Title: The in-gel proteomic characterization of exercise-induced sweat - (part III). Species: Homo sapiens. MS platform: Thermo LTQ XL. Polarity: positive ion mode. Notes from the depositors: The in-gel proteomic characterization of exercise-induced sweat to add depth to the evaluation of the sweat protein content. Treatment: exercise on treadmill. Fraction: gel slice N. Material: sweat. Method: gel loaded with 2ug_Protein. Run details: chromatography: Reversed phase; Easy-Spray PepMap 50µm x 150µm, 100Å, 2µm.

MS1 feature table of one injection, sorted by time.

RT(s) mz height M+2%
1315 373.117 1.9e4 -
1315 791.126 1.5e4 -
1315 516.003 1.4e4 -
1315 708.973 1.2e4 -
1315 500.029 1.2e4 -
1315 401.147 1.1e4 -
1315 403.196 1.1e4 -
1315 668.144 9.3e3 -
1315 518.940 9.1e3 -
1315 369.121 9.0e3 -
1315 418.994 8.4e3 -
1315 372.099 6.7e3 -
1315 595.240 6.1e3 -
1322 813.107 1.8e4 -
1322 464.079 1.8e4 -
1322 425.202 1.3e4 -
1322 577.125 9.7e3 -
1322 584.358 9.5e3 -
1322 505.101 7.4e3 -
1322 400.983 6.8e3 -
1322 497.103 6.2e3 -
1322 371.075 5.0e3 -
1330 972.423 1.9e4 -
1330 604.090 1.5e4 -
1330 564.962 1.2e4 -
1330 718.129 7.8e3 -
1337 476.972 1.8e4 -
1337 558.966 1.6e4 -
1337 923.019 1.5e4 -
1337 995.043 1.4e4 -
1337 616.961 1.2e4 -
1337 887.042 1.1e4 -
1337 408.995 1.1e4 -
1337 540.992 8.6e3 -
1345 460.007 2.0e4 -
1345 508.985 1.9e4 -
1345 475.979 1.5e4 -
1345 882.134 1.3e4 -
1345 425.049 1.2e4 -
1345 904.118 9.6e3 -
1345 385.003 6.5e3 -
1345 929.035 6.3e3 -
1352 939.080 1.7e4 -
1352 543.323 1.6e4 -
1352 909.028 1.3e4 -
1352 516.962 1.2e4 -
1352 556.989 1.1e4 -
1352 545.107 9.9e3 -
1352 478.973 6.3e3 -
1352 376.146 6.1e3 -
1359 907.058 1.8e4 -
1359 574.992 1.5e4 -
1359 999.003 1.1e4 -
1359 994.050 1.1e4 -
1359 931.004 1.0e4 -
1359 610.758 9.0e3 -
1359 502.995 7.8e3 -
1366 484.973 1.8e4 -
1366 917.030 1.8e4 -
1366 560.064 1.7e4 -
1366 906.034 1.4e4 -
1366 574.000 1.4e4 -
1366 579.014 1.2e4 -
1366 429.943 9.8e3 -
1366 730.119 6.8e3 -
1366 440.080 5.9e3 -
1366 417.033 5.8e3 -
1373 867.059 1.9e4 -
1373 921.047 1.5e4 -
1373 903.014 1.5e4 -
1373 538.082 1.4e4 -
1373 594.980 1.1e4 -
1373 979.018 1.0e4 -
1373 498.935 8.9e3 -
1373 600.932 7.1e3 -
1373 523.125 5.7e3 -
1381 500.998 1.6e4 -
1381 894.020 1.5e4 -
1381 895.026 1.4e4 -
1381 572.943 1.2e4 -
1381 866.095 1.2e4 -
1381 443.062 1.1e4 -
1381 1005.022 9.9e3 -
1381 726.089 9.8e3 -
1381 480.969 9.5e3 -
1381 480.171 8.8e3 -
1381 486.969 7.7e3 -
1381 489.952 7.6e3 -
1381 519.137 7.0e3 -
1388 983.041 1.8e4 -
1388 496.977 1.6e4 -
1388 522.000 1.5e4 -
1388 584.968 1.3e4 -
1388 608.319 1.1e4 -
1388 500.972 1.1e4 -
1388 828.162 7.2e3 -
1388 522.949 6.7e3 -
1388 940.083 5.8e3 -
1395 542.994 1.2e4 -
1395 509.947 9.8e3 -
